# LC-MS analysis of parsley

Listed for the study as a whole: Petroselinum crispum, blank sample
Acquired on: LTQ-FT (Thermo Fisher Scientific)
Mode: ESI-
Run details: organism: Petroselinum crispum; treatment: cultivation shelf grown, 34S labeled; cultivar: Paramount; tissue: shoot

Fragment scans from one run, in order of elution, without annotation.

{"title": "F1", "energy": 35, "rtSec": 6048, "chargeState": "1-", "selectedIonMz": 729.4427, "ms2": [[416.153, 95], [537.482, 40], [582.832, 52], [652.788, 57], [682.533, 999], [683.393, 820], [684.478, 225], [685.478, 225], [697.255, 65], [700.376, 42], [710.564, 47], [711.553, 285], [712.722, 41], [713.530, 53], [714.780, 41]]}

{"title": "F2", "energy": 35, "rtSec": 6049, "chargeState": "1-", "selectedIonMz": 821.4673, "ms2": [[233.293, 54], [243.129, 200], [253.100, 60], [261.258, 159], [277.295, 864], [279.294, 184], [489.995, 135], [495.423, 76], [513.035, 518], [539.398, 69], [561.473, 68], [580.354, 104], [597.593, 69], [677.671, 68], [698.327, 54], [705.652, 84], [744.259, 85], [757.319, 288], [759.055, 72], [771.644, 60], [773.235, 59], [774.692, 232], [775.371, 999], [784.828, 167], [786.768, 62], [802.697, 382], [803.569, 451], [805.029, 61]]}

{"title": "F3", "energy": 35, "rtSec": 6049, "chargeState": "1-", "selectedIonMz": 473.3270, "ms2": [[429.456, 999]]}

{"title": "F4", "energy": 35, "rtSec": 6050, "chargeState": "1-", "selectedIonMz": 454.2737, "ms2": [[407.356, 153], [408.348, 999], [436.435, 51]]}

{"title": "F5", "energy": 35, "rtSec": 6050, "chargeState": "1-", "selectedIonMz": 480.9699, "ms2": [[168.941, 398], [219.012, 311], [231.021, 125], [281.087, 948], [331.050, 999], [434.492, 291], [436.034, 50], [449.390, 104], [462.280, 205], [463.471, 245]]}

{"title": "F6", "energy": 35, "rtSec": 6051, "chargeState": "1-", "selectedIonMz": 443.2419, "ms2": [[200.989, 49], [207.197, 52], [219.033, 91], [241.254, 119], [293.165, 92], [337.350, 61], [339.096, 51], [343.415, 56], [344.269, 49], [351.221, 161], [355.243, 103], [357.319, 74], [380.745, 75], [387.392, 999], [389.147, 113], [390.958, 47], [397.325, 92], [398.450, 51], [399.316, 378], [405.283, 45], [408.844, 48], [415.357, 138], [424.477, 227], [425.506, 377], [435.287, 43], [437.190, 113], [438.465, 53], [439.237, 147]]}

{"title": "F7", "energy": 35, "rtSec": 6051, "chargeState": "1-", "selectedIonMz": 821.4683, "ms2": [[243.201, 200], [261.198, 464], [279.206, 180], [297.689, 98], [491.436, 137], [499.433, 110], [513.097, 212], [515.365, 85], [537.565, 80], [538.505, 92], [539.503, 102], [579.299, 87], [580.344, 99], [604.613, 91], [745.883, 82], [749.446, 77], [757.438, 289], [762.489, 137], [774.669, 472], [775.332, 999], [777.147, 89], [779.242, 99], [784.792, 191], [785.671, 217], [786.761, 111], [802.655, 734], [803.650, 537], [804.447, 93]]}

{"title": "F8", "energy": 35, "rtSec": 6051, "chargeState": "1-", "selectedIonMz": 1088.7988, "ms2": [[476.445, 45], [531.139, 62], [712.483, 119], [713.757, 93], [740.496, 49], [758.603, 164], [759.758, 207], [788.411, 48], [1043.591, 999], [1071.502, 49]]}

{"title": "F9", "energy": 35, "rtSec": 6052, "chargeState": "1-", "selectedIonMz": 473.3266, "ms2": [[429.413, 999]]}

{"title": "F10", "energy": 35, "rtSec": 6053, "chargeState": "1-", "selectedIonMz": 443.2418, "ms2": [[201.186, 67], [292.964, 43], [369.424, 999], [387.377, 285], [389.381, 107], [397.299, 50], [398.292, 43], [399.312, 263], [403.319, 74], [407.384, 229], [425.389, 211], [439.490, 55]]}

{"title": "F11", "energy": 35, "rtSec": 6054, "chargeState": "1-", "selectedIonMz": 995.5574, "ms2": [[930.963, 999], [951.360, 48], [976.996, 73], [977.770, 79]]}

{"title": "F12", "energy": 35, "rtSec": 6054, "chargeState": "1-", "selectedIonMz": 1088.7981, "ms2": [[713.509, 228], [759.373, 58], [1043.688, 999], [1045.668, 49], [1057.782, 42], [1071.690, 72], [1072.631, 47]]}

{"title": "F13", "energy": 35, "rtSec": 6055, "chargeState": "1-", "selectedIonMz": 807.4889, "ms2": [[759.590, 60], [760.509, 999], [761.439, 475], [788.810, 52], [789.621, 69]]}

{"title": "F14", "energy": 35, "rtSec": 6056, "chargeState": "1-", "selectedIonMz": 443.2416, "ms2": [[179.171, 45], [241.298, 67], [279.190, 49], [293.133, 85], [343.748, 77], [351.168, 198], [351.790, 67], [353.281, 137], [355.157, 91], [369.356, 999], [372.291, 53], [375.275, 56], [385.267, 45], [387.455, 865], [389.472, 170], [397.773, 54], [399.075, 274], [401.262, 140], [406.865, 71], [407.500, 320], [415.291, 55], [424.387, 111], [425.295, 365], [428.254, 65], [439.376, 67]]}

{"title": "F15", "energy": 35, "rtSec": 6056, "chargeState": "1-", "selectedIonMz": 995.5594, "ms2": [[796.117, 43], [931.004, 999], [949.911, 48], [976.925, 102], [977.653, 53]]}

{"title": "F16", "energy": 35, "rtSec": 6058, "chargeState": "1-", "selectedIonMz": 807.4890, "ms2": [[760.429, 999], [761.555, 433], [789.672, 50]]}

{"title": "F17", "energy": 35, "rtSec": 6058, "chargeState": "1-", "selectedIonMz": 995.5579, "ms2": [[931.019, 999], [976.724, 60], [977.677, 56]]}

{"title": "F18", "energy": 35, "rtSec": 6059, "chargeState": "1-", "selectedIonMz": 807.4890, "ms2": [[478.500, 50], [485.226, 42], [522.161, 69], [537.469, 45], [759.656, 69], [761.413, 568], [762.378, 999], [764.273, 69], [771.831, 40], [789.578, 235], [790.658, 301]]}

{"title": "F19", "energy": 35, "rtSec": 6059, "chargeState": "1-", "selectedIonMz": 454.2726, "ms2": [[407.744, 312], [408.398, 999], [436.175, 61]]}

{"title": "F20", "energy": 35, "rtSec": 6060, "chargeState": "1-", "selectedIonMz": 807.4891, "ms2": [[759.441, 65], [760.458, 999], [761.478, 175], [778.126, 43]]}

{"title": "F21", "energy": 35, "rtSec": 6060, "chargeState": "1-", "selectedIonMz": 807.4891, "ms2": [[267.077, 54], [345.118, 44], [476.303, 60], [478.422, 69], [548.535, 45], [555.185, 42], [624.446, 42], [661.409, 47], [687.701, 47], [712.509, 94], [749.471, 51], [760.890, 249], [761.679, 696], [762.613, 999], [764.623, 54], [767.570, 45], [772.450, 110], [773.509, 43], [789.614, 310], [790.469, 215]]}

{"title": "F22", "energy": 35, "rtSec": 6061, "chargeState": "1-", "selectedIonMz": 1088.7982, "ms2": [[567.772, 42], [571.623, 43], [601.920, 50], [713.069, 154], [714.519, 63], [758.596, 88], [759.695, 281], [790.202, 73], [833.464, 165], [1001.918, 52], [1042.645, 163], [1043.786, 999], [1072.610, 46], [1073.912, 127]]}

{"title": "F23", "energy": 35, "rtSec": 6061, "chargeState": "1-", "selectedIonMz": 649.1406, "ms2": [[251.198, 145], [349.112, 79], [374.331, 90], [388.971, 95], [395.138, 79], [412.002, 88], [412.962, 71], [447.437, 147], [453.292, 72], [520.434, 246], [535.233, 215], [539.395, 111], [576.652, 158], [586.738, 164], [588.620, 91], [589.792, 112], [593.352, 248], [594.521, 999], [595.456, 202], [602.392, 241], [603.366, 84], [604.860, 277], [605.625, 418], [607.516, 145], [613.283, 179], [630.442, 160], [631.490, 235], [633.553, 130]]}

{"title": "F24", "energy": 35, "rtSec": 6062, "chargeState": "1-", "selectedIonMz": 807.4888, "ms2": [[478.365, 76], [485.051, 42], [551.709, 77], [744.545, 44], [760.309, 56], [761.398, 825], [762.388, 999], [771.561, 64], [772.221, 48], [788.481, 85], [789.697, 275], [790.634, 206], [791.392, 54]]}

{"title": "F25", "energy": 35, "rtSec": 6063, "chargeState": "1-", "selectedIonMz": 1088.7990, "ms2": [[670.304, 55], [712.700, 78], [713.893, 151], [715.783, 53], [729.872, 87], [741.552, 66], [756.531, 81], [758.352, 332], [759.665, 325], [789.698, 66], [999.247, 44], [1017.232, 46], [1043.061, 652], [1043.803, 999], [1053.625, 68], [1071.986, 72]]}

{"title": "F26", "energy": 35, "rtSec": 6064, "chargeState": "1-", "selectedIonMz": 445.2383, "ms2": [[245.061, 83], [259.025, 76], [314.901, 177], [345.219, 117], [355.172, 118], [359.363, 75], [370.797, 203], [381.108, 999], [382.393, 68], [383.272, 128], [384.889, 81], [387.372, 292], [388.308, 326], [389.468, 209], [390.702, 130], [399.257, 297], [401.382, 335], [409.168, 349], [416.693, 123], [426.230, 143], [427.452, 458], [429.358, 66], [433.072, 66], [435.764, 97], [437.411, 114], [438.466, 85], [439.316, 208], [440.071, 75]]}

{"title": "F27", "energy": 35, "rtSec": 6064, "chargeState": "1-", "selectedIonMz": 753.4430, "ms2": [[244.123, 113], [277.315, 999], [317.236, 336], [327.220, 106], [339.252, 154], [353.321, 166], [387.229, 228], [429.173, 154], [431.363, 226], [449.481, 275], [455.240, 221], [470.276, 152], [491.346, 500], [587.552, 133], [635.506, 443], [656.594, 112], [667.585, 114], [678.577, 107], [685.567, 123], [693.513, 175], [700.090, 172], [707.358, 491], [709.222, 463], [714.760, 154], [716.527, 124], [735.425, 727], [736.316, 147], [737.911, 111]]}

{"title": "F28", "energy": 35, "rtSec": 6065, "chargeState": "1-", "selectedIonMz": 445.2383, "ms2": [[145.167, 70], [220.894, 49], [275.160, 67], [317.322, 43], [339.150, 80], [370.434, 180], [371.172, 44], [381.085, 999], [385.729, 62], [386.380, 46], [388.415, 116], [389.257, 158], [390.434, 150], [398.988, 188], [401.403, 371], [403.309, 42], [407.217, 86], [409.364, 146], [417.259, 61], [426.692, 94], [427.405, 195], [428.966, 52], [430.519, 63], [439.162, 140]]}

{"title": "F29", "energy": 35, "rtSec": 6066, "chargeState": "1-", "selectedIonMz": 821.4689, "ms2": [[582.356, 62], [678.490, 45], [775.387, 999], [776.387, 829], [786.777, 177], [803.572, 78], [804.507, 154], [805.117, 42]]}

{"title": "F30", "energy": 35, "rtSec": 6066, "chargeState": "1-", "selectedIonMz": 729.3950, "ms2": [[682.548, 61], [683.563, 47], [685.495, 999]]}

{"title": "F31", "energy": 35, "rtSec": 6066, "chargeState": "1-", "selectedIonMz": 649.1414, "ms2": [[195.134, 123], [245.167, 211], [297.149, 228], [334.190, 170], [352.388, 126], [410.063, 127], [417.492, 126], [494.143, 122], [520.422, 568], [535.464, 332], [548.525, 171], [560.596, 159], [573.308, 129], [579.753, 277], [580.903, 314], [586.629, 194], [587.538, 207], [591.687, 181], [594.419, 737], [595.585, 112], [603.425, 422], [604.638, 251], [605.390, 709], [611.445, 131], [616.745, 164], [630.336, 561], [631.584, 999], [633.600, 779]]}

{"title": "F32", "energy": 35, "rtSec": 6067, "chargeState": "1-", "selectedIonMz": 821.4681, "ms2": [[582.336, 69], [678.416, 56], [761.732, 42], [775.355, 568], [776.362, 999], [786.577, 124], [803.721, 103], [804.576, 238]]}

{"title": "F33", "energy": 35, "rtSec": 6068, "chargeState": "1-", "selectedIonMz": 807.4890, "ms2": [[453.449, 70], [478.463, 109], [485.476, 67], [486.590, 56], [495.924, 55], [512.436, 86], [513.464, 84], [539.199, 69], [555.328, 239], [571.271, 86], [620.541, 232], [623.335, 130], [644.106, 54], [663.626, 176], [678.906, 99], [704.726, 91], [706.568, 78], [724.928, 168], [736.850, 55], [744.904, 102], [760.813, 119], [762.299, 948], [763.291, 999], [764.167, 502], [764.932, 270], [781.496, 116], [790.502, 549], [791.673, 307]]}

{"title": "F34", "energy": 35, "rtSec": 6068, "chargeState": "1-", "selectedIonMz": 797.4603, "ms2": [[275.202, 56], [466.257, 62], [750.621, 999], [751.559, 405], [779.355, 51]]}

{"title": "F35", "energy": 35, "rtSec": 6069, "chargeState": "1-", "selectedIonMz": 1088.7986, "ms2": [[712.961, 63], [720.733, 40], [759.027, 42], [759.764, 68], [760.499, 216], [761.108, 63], [837.412, 49], [1043.779, 79], [1044.762, 999], [1046.569, 42], [1072.812, 71]]}

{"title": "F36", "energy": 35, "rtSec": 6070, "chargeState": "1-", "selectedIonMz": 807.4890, "ms2": [[385.298, 61], [431.260, 68], [446.451, 82], [478.358, 195], [479.299, 115], [512.250, 135], [524.006, 93], [527.452, 105], [533.649, 81], [541.043, 259], [555.234, 110], [583.633, 67], [686.932, 61], [712.548, 74], [713.220, 58], [737.506, 96], [746.625, 188], [751.340, 93], [762.341, 649], [763.408, 999], [765.606, 156], [766.315, 131], [767.474, 84], [773.119, 122], [773.943, 67], [776.611, 78], [790.279, 250], [791.484, 448]]}

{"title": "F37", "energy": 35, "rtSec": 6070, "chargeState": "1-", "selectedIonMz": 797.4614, "ms2": [[249.253, 108], [466.232, 72], [484.780, 57], [750.473, 999], [751.609, 815], [761.255, 121], [778.587, 51]]}

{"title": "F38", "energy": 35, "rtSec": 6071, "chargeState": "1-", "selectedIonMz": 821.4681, "ms2": [[491.506, 48], [582.258, 103], [638.473, 41], [758.166, 51], [775.390, 858], [776.358, 999], [786.578, 97], [803.549, 106], [804.567, 294]]}

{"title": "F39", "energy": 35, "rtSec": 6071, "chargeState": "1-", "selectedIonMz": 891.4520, "ms2": [[247.136, 119], [305.259, 121], [456.499, 148], [522.578, 134], [536.308, 109], [597.458, 149], [605.567, 213], [637.459, 361], [662.624, 109], [681.516, 107], [694.738, 167], [719.767, 149], [726.678, 142], [743.817, 118], [744.672, 999], [745.542, 173], [806.207, 190], [807.260, 204], [827.326, 129], [831.787, 308], [833.347, 171], [844.341, 194], [845.349, 362], [846.212, 228], [847.829, 150], [855.481, 239], [872.615, 275], [875.701, 226]]}

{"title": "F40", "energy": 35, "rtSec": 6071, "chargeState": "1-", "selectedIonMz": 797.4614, "ms2": [[249.099, 162], [250.291, 75], [253.216, 152], [275.224, 462], [276.150, 150], [294.324, 169], [403.380, 111], [468.160, 209], [485.175, 130], [486.375, 133], [510.720, 123], [511.360, 89], [512.371, 65], [586.440, 87], [637.798, 92], [639.202, 90], [647.813, 164], [668.456, 61], [751.685, 999], [752.643, 313], [753.740, 76], [754.537, 67], [755.596, 114], [761.258, 103], [762.622, 79], [769.162, 77], [779.848, 291], [780.629, 88]]}

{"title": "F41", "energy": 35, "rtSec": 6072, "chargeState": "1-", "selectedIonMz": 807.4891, "ms2": [[309.342, 120], [421.217, 208], [437.246, 168], [453.709, 89], [478.303, 85], [511.286, 82], [529.569, 148], [555.539, 258], [571.746, 186], [575.485, 87], [667.900, 140], [692.864, 92], [711.720, 118], [713.224, 164], [730.509, 126], [747.665, 136], [751.419, 180], [757.818, 94], [762.609, 419], [763.448, 999], [764.966, 94], [765.692, 238], [769.497, 85], [779.175, 136], [781.454, 115], [790.645, 398], [791.673, 486], [796.061, 138]]}

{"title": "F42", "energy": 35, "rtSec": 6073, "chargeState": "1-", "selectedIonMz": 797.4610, "ms2": [[249.207, 157], [275.131, 87], [293.324, 82], [485.137, 95], [511.222, 86], [750.567, 999], [751.568, 540], [753.419, 64], [761.502, 41], [778.459, 88], [779.664, 53]]}

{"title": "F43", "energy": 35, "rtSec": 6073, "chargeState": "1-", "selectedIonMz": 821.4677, "ms2": [[677.485, 116], [774.826, 167], [775.499, 999], [777.079, 53], [784.620, 51], [802.633, 59], [803.597, 183]]}

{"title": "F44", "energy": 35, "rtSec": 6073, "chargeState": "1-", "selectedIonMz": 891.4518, "ms2": [[345.357, 124], [453.410, 126], [477.454, 257], [485.503, 190], [599.663, 183], [635.314, 129], [637.468, 801], [725.698, 115], [744.515, 999], [745.698, 386], [753.248, 186], [774.783, 130], [776.190, 116], [777.788, 142], [792.802, 154], [829.769, 299], [831.209, 109], [833.626, 313], [844.768, 798], [845.853, 276], [846.878, 193], [847.639, 323], [849.429, 122], [855.473, 141], [872.565, 781], [873.636, 539], [875.593, 769], [883.342, 132]]}

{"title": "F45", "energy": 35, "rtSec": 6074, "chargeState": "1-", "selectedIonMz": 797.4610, "ms2": [[249.259, 354], [254.179, 91], [255.054, 89], [275.101, 265], [276.345, 158], [293.284, 451], [294.118, 145], [301.272, 64], [302.298, 73], [415.357, 67], [427.384, 79], [468.252, 84], [485.262, 344], [511.105, 450], [512.042, 163], [525.428, 106], [570.540, 78], [607.389, 61], [734.815, 66], [751.486, 614], [752.549, 999], [753.445, 84], [754.157, 221], [754.770, 88], [756.260, 140], [761.321, 252], [762.416, 159], [779.791, 241]]}

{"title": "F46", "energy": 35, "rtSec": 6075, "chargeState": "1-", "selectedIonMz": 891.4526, "ms2": [[421.164, 97], [433.085, 98], [581.546, 44], [597.670, 91], [603.402, 63], [608.765, 60], [637.320, 209], [647.569, 54], [689.961, 58], [726.312, 44], [727.732, 52], [744.589, 178], [745.656, 223], [790.684, 81], [829.239, 140], [832.864, 59], [834.695, 63], [835.524, 103], [844.637, 999], [845.663, 292], [847.779, 155], [855.525, 60], [857.669, 48], [859.391, 93], [872.669, 337], [873.746, 295], [876.059, 100], [877.195, 56]]}

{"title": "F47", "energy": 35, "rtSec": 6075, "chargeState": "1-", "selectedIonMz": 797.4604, "ms2": [[249.117, 68], [253.208, 42], [275.213, 59], [293.242, 228], [294.242, 61], [433.337, 95], [454.149, 40], [467.413, 42], [468.186, 148], [485.328, 101], [511.113, 45], [530.191, 66], [645.297, 51], [697.515, 48], [708.360, 54], [751.509, 423], [752.515, 999], [755.290, 77], [760.512, 76], [762.289, 48], [780.006, 69]]}

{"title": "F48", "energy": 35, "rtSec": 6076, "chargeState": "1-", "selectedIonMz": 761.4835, "ms2": [[275.294, 327], [364.734, 138], [385.355, 185], [463.311, 124], [467.144, 106], [481.277, 95], [507.381, 548], [508.493, 120], [511.261, 472], [529.216, 143], [549.464, 117], [563.726, 140], [611.613, 139], [661.889, 112], [671.571, 125], [685.578, 171], [693.546, 98], [714.574, 999], [715.572, 989], [716.587, 176], [717.569, 209], [718.196, 108], [725.744, 108], [742.634, 422], [743.540, 737], [744.570, 625], [745.606, 618], [746.753, 574]]}

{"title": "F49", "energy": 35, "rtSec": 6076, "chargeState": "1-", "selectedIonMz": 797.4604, "ms2": [[249.058, 174], [251.076, 51], [254.005, 76], [275.315, 71], [293.238, 88], [437.323, 63], [468.352, 113], [485.309, 72], [486.341, 54], [487.109, 67], [511.681, 77], [535.207, 80], [647.588, 54], [695.094, 194], [712.489, 80], [717.241, 102], [725.679, 219], [736.566, 86], [738.676, 107], [739.776, 74], [752.574, 999], [753.638, 281], [754.785, 56], [761.960, 102], [762.991, 64], [765.630, 61], [780.859, 378], [782.074, 180]]}

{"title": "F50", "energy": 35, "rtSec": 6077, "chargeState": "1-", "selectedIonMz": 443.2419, "ms2": [[175.834, 43], [178.998, 50], [255.275, 215], [277.112, 59], [295.206, 76], [308.897, 77], [317.382, 65], [325.147, 46], [339.218, 67], [353.437, 169], [355.350, 180], [357.423, 53], [362.677, 80], [369.452, 86], [379.373, 48], [383.149, 107], [387.365, 999], [389.430, 205], [399.356, 310], [400.351, 83], [407.470, 465], [415.457, 77], [416.405, 58], [424.505, 285], [425.353, 786], [427.480, 74], [437.317, 180]]}

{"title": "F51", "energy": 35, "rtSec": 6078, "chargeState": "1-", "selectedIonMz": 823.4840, "ms2": [[251.145, 67], [289.275, 120], [358.006, 48], [445.341, 73], [492.176, 54], [503.853, 53], [554.315, 66], [564.390, 50], [578.325, 90], [581.784, 47], [582.541, 316], [597.490, 80], [715.849, 46], [730.826, 59], [759.281, 64], [760.945, 87], [763.490, 78], [776.560, 546], [777.451, 489], [778.725, 53], [779.622, 50], [786.006, 97], [786.655, 999], [787.671, 503], [804.680, 777], [805.552, 718], [806.432, 221], [807.782, 114]]}
